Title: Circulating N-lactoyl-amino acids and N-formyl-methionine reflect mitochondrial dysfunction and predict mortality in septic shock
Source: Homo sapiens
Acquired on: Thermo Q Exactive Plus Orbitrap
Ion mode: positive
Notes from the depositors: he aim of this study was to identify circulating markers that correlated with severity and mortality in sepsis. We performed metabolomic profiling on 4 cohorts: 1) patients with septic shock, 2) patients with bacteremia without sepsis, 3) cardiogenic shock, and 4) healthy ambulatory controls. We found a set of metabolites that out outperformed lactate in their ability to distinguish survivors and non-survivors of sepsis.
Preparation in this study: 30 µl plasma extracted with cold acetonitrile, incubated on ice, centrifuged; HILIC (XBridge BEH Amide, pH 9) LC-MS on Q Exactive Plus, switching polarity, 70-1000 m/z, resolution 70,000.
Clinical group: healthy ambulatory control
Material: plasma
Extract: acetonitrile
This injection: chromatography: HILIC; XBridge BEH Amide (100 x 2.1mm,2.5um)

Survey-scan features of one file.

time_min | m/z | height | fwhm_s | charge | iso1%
5.91 | 707.019 | 1.1e6 | 6 | - | -
5.91 | 611.013 | 1.1e6 | 6 | - | -
5.95 | 200.040 | 2.3e6 | 11 | 1 | 6
5.95 | 178.059 | 2.2e6 | 11 | - | -
5.97 | 156.077 | 2.1e6 | 11 | - | -
5.99 | 150.014 | 4.2e6 | 8 | 1 | 6
5.99 | 317.030 | 1.9e6 | 9 | - | -
5.99 | 314.020 | 1.6e6 | 8 | - | -
5.99 | 232.017 | 9.3e5 | 8 | - | -
6.00 | 105.996 | 6.3e6 | 9 | - | -
6.00 | 153.024 | 5.8e6 | 8 | - | -
6.00 | 235.027 | 1.2e6 | 8 | - | -
6.02 | 104.107 | 9.1e6 | 6 | 1 | 6
6.02 | 280.092 | 4.1e6 | 7 | 1 | 8
6.02 | 177.024 | 2.4e6 | 7 | - | -
6.02 | 362.094 | 1.6e6 | 7 | 1 | 12
6.02 | 90.977 | 9.1e5 | 37 | - | -
6.04 | 269.013 | 2.2e6 | 14 | - | -
6.04 | 146.117 | 2.1e6 | 6 | - | -
6.04 | 261.046 | 1.2e6 | 6 | - | -
6.04 | 217.082 | 9.2e5 | 5 | - | -
6.10 | 192.024 | 3.4e6 | 6 | - | -
6.10 | 214.006 | 2.7e6 | 6 | - | -
6.10 | 148.060 | 1.8e6 | 6 | - | -
6.10 | 296.009 | 1.4e6 | 6 | - | -
6.12 | 220.067 | 2.0e6 | 7 | - | -
6.12 | 198.085 | 1.8e6 | 6 | - | -
6.12 | 128.948 | 9.7e5 | 31 | - | -
6.12 | 668.893 | 9.5e5 | 20 | - | -
6.14 | 160.133 | 5.1e6 | 6 | 1 | 8
6.14 | 182.115 | 1.1e6 | 7 | - | -
6.14 | 264.118 | 9.1e5 | 7 | - | -
6.18 | 144.985 | 4.6e6 | 24 | 1 | 5
6.20 | 332.952 | 5.9e6 | 30 | - | -
6.20 | 562.929 | 4.8e6 | 20 | 1 | 11
6.20 | 414.955 | 3.2e6 | 20 | 1 | 9
6.20 | 468.946 | 1.7e6 | 13 | - | -
6.20 | 106.996 | 1.7e6 | 16 | - | -
6.20 | 603.931 | 1.5e6 | 18 | - | -
6.20 | 521.928 | 1.5e6 | 20 | - | -
6.20 | 622.950 | 1.5e6 | 20 | - | -
6.20 | 837.959 | 1.5e6 | 9 | - | -
6.20 | 186.988 | 1.5e6 | 23 | - | -
6.20 | 767.937 | 1.3e6 | 17 | 1 | 12
6.20 | 130.958 | 1.1e6 | 33 | - | -
6.20 | 660.963 | 1.0e6 | 18 | - | -
6.20 | 674.455 | 9.8e5 | 10 | - | -
6.20 | 849.939 | 9.6e5 | 10 | - | -
6.20 | 779.917 | 9.4e5 | 18 | - | -
6.20 | 128.957 | 9.0e5 | 30 | - | -
6.22 | 292.959 | 5.7e7 | 34 | 1 | 5
6.22 | 226.988 | 5.3e7 | 34 | 1 | 4
6.22 | 374.962 | 3.0e7 | 34 | 1 | 8
6.22 | 456.965 | 2.2e7 | 34 | 1 | 11
6.22 | 644.932 | 4.9e6 | 18 | 1 | 16
6.22 | 480.926 | 4.4e6 | 20 | 1 | 8
6.22 | 726.935 | 4.2e6 | 17 | 1 | 18
6.22 | 808.938 | 3.5e6 | 11 | 1 | 17
6.22 | 398.923 | 3.5e6 | 20 | - | -
6.22 | 550.949 | 2.9e6 | 18 | 1 | 8
6.22 | 632.952 | 2.7e6 | 10 | 1 | 12
6.22 | 673.953 | 2.5e6 | 11 | - | -
6.22 | 743.975 | 2.4e6 | 9 | 1 | 23
6.22 | 516.986 | 2.2e6 | 21 | - | -
6.22 | 472.997 | 2.1e6 | 21 | - | -
6.22 | 390.994 | 1.9e6 | 33 | - | -
6.22 | 796.958 | 1.8e6 | 9 | 1 | 17
6.22 | 129.957 | 1.5e6 | 37 | - | -
6.22 | 685.934 | 1.5e6 | 17 | 1 | 17
6.22 | 580.472 | 1.4e6 | 9 | - | -
6.22 | 609.492 | 1.2e6 | 8 | - | -
6.22 | 744.477 | 1.1e6 | 8 | 2 | 52
6.22 | 662.474 | 1.0e6 | 9 | 2 | 42
6.22 | 704.952 | 9.9e5 | 17 | 1 | 17
6.22 | 633.453 | 9.7e5 | 9 | - | -
6.23 | 104.992 | 3.2e8 | 16 | - | -
6.23 | 538.968 | 2.5e7 | 11 | 1 | 12
6.23 | 679.013 | 1.8e7 | 9 | - | -
6.23 | 620.971 | 1.8e7 | 10 | 1 | 16
6.23 | 702.974 | 1.4e7 | 9 | 1 | 17
6.23 | 761.016 | 1.0e7 | 9 | 1 | 22
6.23 | 784.977 | 8.9e6 | 9 | 1 | 18
6.23 | 526.988 | 7.1e6 | 8 | 1 | 8
6.23 | 567.989 | 6.8e6 | 8 | 1 | 12
6.23 | 843.019 | 6.3e6 | 8 | 1 | 22
6.23 | 866.980 | 5.5e6 | 9 | 1 | 24
6.23 | 497.967 | 4.3e6 | 11 | 1 | 8
6.23 | 608.991 | 4.2e6 | 8 | 1 | 11
6.23 | 649.992 | 3.7e6 | 8 | 1 | 11
6.23 | 496.958 | 3.2e6 | 21 | - | -
6.23 | 925.022 | 3.2e6 | 8 | 1 | 24
6.23 | 948.983 | 2.9e6 | 8 | 1 | 27
6.23 | 269.014 | 2.9e6 | 6 | - | -
6.23 | 578.961 | 2.4e6 | 13 | - | -
6.23 | 690.994 | 2.4e6 | 8 | 1 | 22
6.23 | 731.995 | 2.0e6 | 8 | 1 | 14
6.23 | 755.956 | 1.8e6 | 10 | 1 | 17
6.23 | 568.491 | 1.8e6 | 9 | 2 | 46
6.23 | 527.489 | 1.6e6 | 9 | 2 | 33
6.23 | 772.996 | 1.6e6 | 6 | 1 | 16
